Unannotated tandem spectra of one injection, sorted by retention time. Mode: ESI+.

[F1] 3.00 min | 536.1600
89.0598(118) / 91.0573(144) / 118.8784(67) / 140.0676(108) / 149.0448(130) / 167.0549(505) / 239.0956(86) / 281.0520(103) / 298.0136(63) / 299.0615(1000) /
300.0609(155) / 344.9740(90) / 359.0340(67) / 370.7787(73) / 387.6790(74)

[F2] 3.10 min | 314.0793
68.0498(33) / 92.0494(242) / 93.0526(44) / 108.0444(463) / 109.0477(83) / 127.0499(26) / 154.0609(40) / 155.0689(74) / 156.0114(117) / 156.0768(1000) /
157.0149(89) / 157.0809(161) / 158.0068(746) / 158.0816(111) / 159.0105(65) / 173.0583(39) / 220.0181(131) / 230.0796(31) / 245.1031(226) / 246.1061(48) /
247.1080(66) / 314.0797(252)

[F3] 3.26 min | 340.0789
58.0657(149) / 80.9480(74) / 120.0701(39) / 296.1247(204) / 315.8846(32) / 340.0788(1000)

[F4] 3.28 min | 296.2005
57.0705(23) / 58.0656(481) / 80.9484(22) / 84.9597(151) / 90.9769(76) / 95.0856(29) / 105.0698(28) / 154.0614(25) / 155.0696(85) / 158.9276(81) /
176.9379(42) / 186.9232(39) / 204.9338(183) / 214.9171(193) / 222.9446(37) / 232.9282(1000) / 250.9387(641) / 278.1882(27) / 296.2007(467)

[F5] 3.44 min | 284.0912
57.0703(32) / 71.0858(53) / 95.0857(34) / 109.1019(44) / 156.0115(71) / 197.0123(76) / 215.0229(36) / 284.0910(1000)

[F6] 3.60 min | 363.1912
57.0704(126) / 149.0234(129) / 228.1021(33) / 272.0914(492) / 273.0944(92) / 290.1017(1000) / 291.1047(173) / 318.1339(23)

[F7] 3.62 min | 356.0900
73.0472(57) / 80.9485(113) / 90.9766(1000) / 91.0576(97) / 100.9576(61) / 124.0873(103) / 151.0339(58) / 161.0961(543) / 177.0907(245) / 186.8448(62) /
220.9346(533) / 249.1837(620) / 288.9198(258) / 295.3231(68) / 308.9001(138) / 356.0876(442)

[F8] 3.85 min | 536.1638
59.9774(45) / 64.9776(95) / 73.0471(87) / 82.9686(53) / 91.0574(130) / 103.8532(60) / 149.0449(119) / 167.0554(406) / 239.0951(84) / 281.0505(124) /
283.0305(71) / 299.0608(1000) / 300.0617(243) / 302.8598(59) / 344.9786(107) / 359.0311(78) / 415.0349(90)

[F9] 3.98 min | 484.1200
59.0496(726) / 73.9586(42) / 117.0910(248) / 127.9231(48) / 151.1299(53) / 202.1218(100) / 212.9384(50) / 267.9315(55) / 276.0588(51) / 291.1484(600) /
292.1567(405) / 322.1319(61) / 323.1388(699) / 324.1436(242) / 484.1209(1000)

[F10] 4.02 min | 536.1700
58.9613(36) / 69.0338(78) / 73.0469(43) / 91.0307(46) / 91.0574(269) / 149.0447(161) / 167.0557(265) / 194.9349(48) / 238.8606(47) / 281.0503(105) /
299.0607(1000) / 300.0620(283) / 344.9755(68) / 419.0943(43)

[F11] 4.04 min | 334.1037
58.9432(47) / 90.9764(59) / 265.2498(53) / 267.0970(115) / 288.1224(68) / 334.1041(1000)

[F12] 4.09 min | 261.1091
57.0703(44) / 62.9822(62) / 84.9597(62) / 90.9767(1000) / 125.0716(34) / 192.9390(39) / 212.2267(36) / 216.1015(213) / 261.1088(469)

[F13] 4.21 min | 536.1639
64.9780(55) / 73.0470(73) / 91.0574(102) / 93.8802(46) / 149.0447(63) / 167.0549(321) / 173.8869(45) / 199.9052(51) / 239.0941(81) / 241.1767(62) /
281.0512(109) / 285.8933(50) / 299.0605(1000) / 300.0623(263) / 333.1553(49)

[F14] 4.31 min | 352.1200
74.9202(43) / 80.9481(39) / 90.9765(314) / 124.0873(71) / 148.0872(64) / 164.0050(47) / 230.1402(530) / 245.0996(45) / 334.1045(157) / 352.1152(1000)

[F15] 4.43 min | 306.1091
57.0704(61) / 66.0279(39) / 90.9767(452) / 96.8712(46) / 120.9355(50) / 149.0231(158) / 180.1019(281) / 306.1085(1000)

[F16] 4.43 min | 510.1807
90.9764(105) / 200.1063(81) / 291.1492(328) / 292.1554(1000) / 293.1606(128) / 323.1372(119) / 324.1432(77) / 398.1434(69) / 510.1792(402)

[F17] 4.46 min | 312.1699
84.9598(85) / 90.9768(84) / 102.9708(22) / 107.0603(48) / 124.0870(27) / 148.0870(45) / 174.8996(33) / 189.1132(77) / 192.9109(97) / 202.8954(24) /
210.0921(23) / 210.9208(33) / 220.9066(26) / 246.8624(24) / 248.9001(317) / 266.0807(1000) / 266.9107(185) / 267.0841(199) / 267.1125(339) / 268.1162(42) /
284.0911(902) / 285.0942(127)

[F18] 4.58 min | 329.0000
90.9766(32) / 98.9841(1000) / 165.1131(24) / 174.9921(119) / 176.9891(57) / 207.1239(25) / 252.9971(27) / 284.0916(126) / 302.1016(98)

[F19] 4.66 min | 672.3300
268.0963(1000) / 269.0995(145) / 286.1067(382) / 287.1100(58) / 314.1376(472) / 315.1409(85)

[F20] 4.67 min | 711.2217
298.0743(28) / 316.0851(145) / 317.0881(21) / 328.0850(26) / 334.0954(39) / 346.0963(22) / 370.0595(56) / 398.0908(1000) / 399.0940(190) / 416.1014(233) /
417.1046(47)

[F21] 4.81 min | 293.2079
57.0703(31) / 58.0657(47) / 80.9480(26) / 90.9767(53) / 128.0509(29) / 145.0553(29) / 149.0234(60) / 163.1099(28) / 247.1210(41) / 261.2432(31) /
293.2076(1000)

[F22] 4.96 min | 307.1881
52.0777(50) / 55.9589(49) / 90.9764(65) / 92.9504(71) / 100.9308(64) / 149.0237(104) / 171.8665(59) / 278.3307(78) / 280.7184(88) / 307.1869(1000)

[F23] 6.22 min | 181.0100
57.9353(29) / 73.0651(68) / 98.9612(88) / 114.9563(27) / 116.9719(1000) / 117.0910(43) / 117.9799(22) / 125.9724(40) / 139.0977(26) / 139.9879(941) /
140.0818(21) / 140.9960(143) / 148.9616(35) / 164.0822(50) / 171.9775(23)

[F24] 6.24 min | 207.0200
59.0498(153) / 69.8968(37) / 73.0650(1000) / 88.0392(38) / 115.9640(997) / 116.0529(207) / 124.0874(90) / 126.0032(48) / 133.9745(323) / 148.0869(76) /
149.0706(294) / 149.1069(42) / 156.9910(45) / 165.1138(546) / 165.9911(65) / 166.0974(284) / 184.0016(92)

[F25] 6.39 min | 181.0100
57.9352(34) / 73.0651(29) / 98.9612(91) / 114.9566(23) / 116.9719(1000) / 117.9797(23) / 125.9721(40) / 139.9879(913) / 140.9959(176) / 148.9619(33) /
164.0820(25) / 171.9779(23)

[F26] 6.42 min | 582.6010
279.2787(83) / 280.2623(147) / 281.2670(41) / 281.2947(335) / 282.2781(1000) / 283.2810(170) / 299.3047(294) / 300.3082(27) / 394.1889(21) / 535.5205(32) /
537.5351(136) / 538.5412(37)

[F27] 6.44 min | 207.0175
59.0497(69) / 73.0651(347) / 115.9641(1000) / 116.0529(27) / 124.0870(76) / 133.9746(282) / 149.0710(62) / 156.9906(71) / 165.1136(178) / 165.9911(105) /
166.0975(68) / 184.0012(151)

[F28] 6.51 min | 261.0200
63.0391(24) / 121.9666(43) / 122.1610(29) / 134.0396(28) / 148.1143(31) / 152.9846(151) / 170.9951(221) / 176.0004(435) / 194.0111(1000) / 195.0139(74) /
217.0278(32) / 234.0792(50) / 238.0013(288)

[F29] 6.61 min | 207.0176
59.0496(45) / 73.0651(229) / 115.9641(1000) / 116.9724(36) / 124.0870(42) / 133.9746(323) / 148.0871(23) / 149.0711(54) / 156.9904(66) / 165.1138(172) /
165.9910(92) / 166.0976(45) / 184.0017(143)

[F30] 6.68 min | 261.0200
121.9659(50) / 128.9845(46) / 152.9843(193) / 162.9270(37) / 170.9953(213) / 176.0006(434) / 178.9879(36) / 194.0110(1000) / 195.0146(71) / 199.2541(33) /
216.1004(37) / 217.0263(66) / 219.9914(56) / 234.0796(43) / 238.0008(333) / 239.0042(40)

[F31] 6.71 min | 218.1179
89.0595(33) / 135.9262(163) / 150.1929(22) / 153.9369(414) / 162.0908(34) / 176.9538(51) / 218.1176(1000)

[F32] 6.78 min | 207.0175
59.0496(22) / 73.0650(242) / 115.9641(1000) / 116.0530(42) / 124.0872(24) / 133.9745(316) / 149.0709(60) / 156.9908(89) / 165.1138(152) / 165.9909(150) /
166.0977(48) / 184.0017(165)

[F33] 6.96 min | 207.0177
73.0651(190) / 115.9641(1000) / 116.0529(44) / 116.9724(21) / 133.9747(301) / 148.0870(23) / 149.0708(61) / 156.9904(78) / 165.1137(137) / 165.9909(142) /
166.0978(65) / 184.0017(196)

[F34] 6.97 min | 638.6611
56.0483(38) / 59.0266(35) / 116.9653(39) / 120.9793(42) / 309.2941(46) / 309.3248(373) / 310.3088(1000) / 311.3134(233) / 327.3364(260) / 439.7755(46) /
593.5975(91) / 594.5966(55)

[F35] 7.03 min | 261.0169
61.9964(22) / 116.9590(28) / 116.9718(33) / 121.9660(66) / 152.9846(219) / 170.9952(222) / 176.0006(473) / 194.0109(1000) / 195.0140(67) / 214.9845(65) /
217.0281(45) / 218.0937(29) / 219.9910(40) / 224.0837(27) / 238.0012(324) / 258.8576(32)

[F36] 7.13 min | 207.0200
59.0497(22) / 73.0651(215) / 83.0607(22) / 115.9641(1000) / 116.9724(21) / 124.0869(44) / 133.9746(279) / 148.0872(23) / 149.0600(20) / 149.0709(75) /
150.0668(22) / 156.9909(79) / 165.1138(186) / 165.9913(90) / 166.0970(84) / 184.0017(171)

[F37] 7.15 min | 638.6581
309.3260(342) / 310.3094(1000) / 311.3145(153) / 327.3365(276) / 328.3405(69) / 593.5989(192) / 594.6035(55)

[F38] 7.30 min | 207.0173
59.0496(61) / 73.0651(406) / 83.0606(29) / 115.9640(1000) / 116.0527(61) / 123.9643(25) / 124.0867(142) / 125.0708(23) / 133.9748(282) / 148.0869(38) /
149.0597(198) / 149.0713(86) / 150.0661(95) / 156.9907(34) / 164.0934(22) / 164.1187(40) / 165.1134(287) / 165.9912(107) / 166.0971(180) / 184.0018(130) /
190.0980(21) / 207.0170(21)

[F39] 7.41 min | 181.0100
57.9353(37) / 73.0651(37) / 98.9612(105) / 114.9565(26) / 116.9718(1000) / 117.0909(27) / 117.9809(36) / 121.0648(31) / 125.9722(62) / 138.1024(30) /
139.0966(25) / 139.9878(872) / 140.9958(153) / 148.9615(39) / 164.0815(25)

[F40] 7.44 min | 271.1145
79.1079(21) / 90.9767(52) / 112.1018(22) / 131.9430(23) / 135.0026(123) / 158.9454(25) / 162.9978(271) / 271.1147(1000)

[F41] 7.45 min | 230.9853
83.0606(41) / 90.9767(528) / 118.9494(196) / 119.9571(117) / 120.9488(42) / 120.9647(120) / 121.9568(45) / 121.9727(322) / 123.9722(141) / 136.9599(95) /
143.9812(42) / 144.9888(61) / 147.9516(142) / 148.0870(111) / 149.9520(44) / 150.0656(58) / 162.9978(1000) / 163.9882(105) / 164.0009(46) / 165.9622(536) /
167.9623(150) / 188.9789(43)

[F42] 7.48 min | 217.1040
55.0838(45) / 60.8858(43) / 63.9233(40) / 80.9481(398) / 90.9766(109) / 107.9667(289) / 114.9320(45) / 134.0718(48) / 135.0910(59) / 136.0861(59) /
155.0326(48) / 155.0707(58) / 176.1176(60) / 192.9526(60) / 193.0029(115) / 194.0170(97) / 195.0029(54) / 200.1173(53) / 217.1042(1000)

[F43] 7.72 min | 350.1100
90.9766(24) / 210.0085(21) / 227.0353(61) / 228.0187(29) / 229.0143(45) / 251.0350(22) / 268.0614(1000) / 269.0646(118) / 309.0875(474) / 310.0923(67)

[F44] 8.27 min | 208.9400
79.0542(34) / 84.9598(1000) / 87.0442(30) / 93.0701(29) / 102.9704(186) / 107.0856(32) / 118.0497(36) / 120.9806(37) / 125.9862(207) / 135.1165(38) /
143.9967(542) / 149.0597(198) / 151.0388(28) / 163.0745(31) / 174.9844(43) / 184.9692(461) / 185.9273(93) / 186.9646(141) / 191.1063(29) / 192.1017(173) /
203.9384(214) / 208.9424(41)

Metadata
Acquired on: Q Exactive
Study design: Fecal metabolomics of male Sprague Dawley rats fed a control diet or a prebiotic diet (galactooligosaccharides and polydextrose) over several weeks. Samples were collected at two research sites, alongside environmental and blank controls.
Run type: standard
Material: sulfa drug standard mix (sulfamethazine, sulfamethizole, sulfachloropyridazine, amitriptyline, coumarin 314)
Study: ONR RatStudy
Keywords: Sleep Deprivation
